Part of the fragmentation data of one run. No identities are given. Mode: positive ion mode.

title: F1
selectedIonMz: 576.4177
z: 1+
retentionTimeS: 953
masses: [81.060,85.080,95.066,102.137,109.038,117.102,123.163,159.002,245.261,263.233,379.359,397.299,499.347]
heights: [4.8,5.5,5.7,61.8,4.5,4.7,5.5,100.0,17.6,28.0,51.6,34.4,42.6]

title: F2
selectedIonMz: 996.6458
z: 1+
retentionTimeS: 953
masses: [86.080,104.092,105.096,106.118,115.056,184.058,185.158,186.052,216.085,260.135,298.370,324.270,337.280,356.002,413.473,458.280,459.070,461.300,479.177,482.323,485.202,496.391,497.291,498.392,499.314,500.426,501.464,519.392,520.514,521.266,558.488,568.403,640.440,769.585,830.587,863.923]
heights: [7.3,100.0,56.4,6.4,8.2,98.7,29.2,27.1,25.8,6.7,8.0,8.4,6.2,9.3,6.9,8.1,6.3,9.0,34.5,10.1,7.1,13.5,34.3,32.7,53.0,46.2,16.7,9.6,7.1,14.1,8.6,8.6,9.7,9.6,9.0,8.0]

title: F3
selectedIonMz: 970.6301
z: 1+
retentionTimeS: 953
masses: [104.099,128.853,162.940,184.085,207.912,257.996,297.916,305.906,313.118,478.138,478.441,495.151,496.335,496.850,528.493,533.271,538.283,554.541,694.334,748.728,867.477,910.625]
heights: [51.5,4.2,4.1,58.0,5.4,6.1,4.9,9.0,8.3,4.8,10.1,7.0,100.0,12.8,4.7,10.2,5.3,4.7,5.2,12.6,5.7,8.3]

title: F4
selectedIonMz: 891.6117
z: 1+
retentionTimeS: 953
masses: [81.063,95.110,121.067,129.052,135.052,137.151,165.087,167.116,177.189,184.082,200.974,211.248,247.142,265.229,266.985,283.220,307.050,339.242,339.679,357.136,363.006,363.348,381.241,399.333,415.106,419.296,478.974,517.413,519.057,519.409,525.128,584.328,703.309]
heights: [15.7,10.8,8.7,7.7,5.3,4.6,4.9,7.9,4.6,6.1,5.5,5.2,25.0,100.0,5.9,4.5,20.2,83.7,6.6,7.0,44.9,58.7,7.9,13.3,5.8,22.4,4.6,7.0,4.4,4.2,4.8,5.6,10.0]

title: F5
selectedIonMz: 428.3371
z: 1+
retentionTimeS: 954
masses: [57.014,71.062,71.998,81.075,85.054,88.974,121.027,122.104,133.139,139.146,140.144,149.062,165.085,177.177,185.125,186.125,203.176,204.098,209.196,261.144,271.092]
heights: [16.9,29.9,4.2,4.2,14.9,19.6,40.4,8.9,12.1,31.8,16.0,4.8,27.8,4.8,28.1,15.3,100.0,63.5,6.8,4.9,53.9]

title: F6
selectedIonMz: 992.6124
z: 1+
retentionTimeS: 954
masses: [184.140,185.018,478.445,479.434,496.446,497.318]
heights: [100.0,15.4,16.3,17.0,64.2,66.6]

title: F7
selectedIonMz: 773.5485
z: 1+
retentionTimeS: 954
masses: [86.005,86.892,104.030,105.105,120.018,133.087,148.898,167.987,184.062,185.054,221.162,221.797,225.134,239.006,239.931,281.139,294.048,295.144,299.994,307.078,314.945,363.068,401.097,419.321,459.244,463.047,475.275,496.266,496.566,497.017,499.221,544.252,554.357,583.494,640.339,765.777]
heights: [15.8,7.4,36.1,8.4,8.5,9.7,13.3,9.0,100.0,21.8,21.0,7.6,11.6,13.2,19.4,8.6,8.4,15.5,9.6,18.0,7.5,45.7,16.0,13.8,9.4,8.2,7.2,7.2,10.8,16.2,9.3,8.6,8.0,8.2,7.9,7.7]

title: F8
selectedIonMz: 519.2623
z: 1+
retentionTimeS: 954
masses: [147.025,314.350,459.352,460.288]
heights: [7.3,5.8,15.0,100.0]

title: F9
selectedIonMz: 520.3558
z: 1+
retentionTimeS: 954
masses: [184.039,460.279,461.298,502.378]
heights: [100.0,8.0,38.1,13.4]

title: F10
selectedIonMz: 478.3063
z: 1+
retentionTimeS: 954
masses: [71.099,95.094,124.972,162.994,181.024,184.119,239.289,283.297,309.189,310.196,365.249,366.240,419.359]
heights: [9.1,4.5,18.7,32.2,12.1,9.8,5.8,7.0,5.8,4.1,10.7,15.0,100.0]

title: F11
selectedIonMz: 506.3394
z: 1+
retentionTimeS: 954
masses: [86.049,104.103,184.042,233.151,267.932,363.194,419.200]
heights: [11.7,100.0,11.5,4.4,4.9,14.3,7.1]

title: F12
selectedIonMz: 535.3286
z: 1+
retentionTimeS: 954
masses: [86.070,104.100,105.077,119.012,184.058,225.024,306.974,363.156,364.098,419.208,475.315,476.298,517.341]
heights: [12.6,100.0,23.5,4.0,13.8,4.9,6.5,34.9,6.7,23.7,10.2,41.1,5.4]

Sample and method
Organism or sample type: Homo sapiens
Mass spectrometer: Orbitrap Eclipse
This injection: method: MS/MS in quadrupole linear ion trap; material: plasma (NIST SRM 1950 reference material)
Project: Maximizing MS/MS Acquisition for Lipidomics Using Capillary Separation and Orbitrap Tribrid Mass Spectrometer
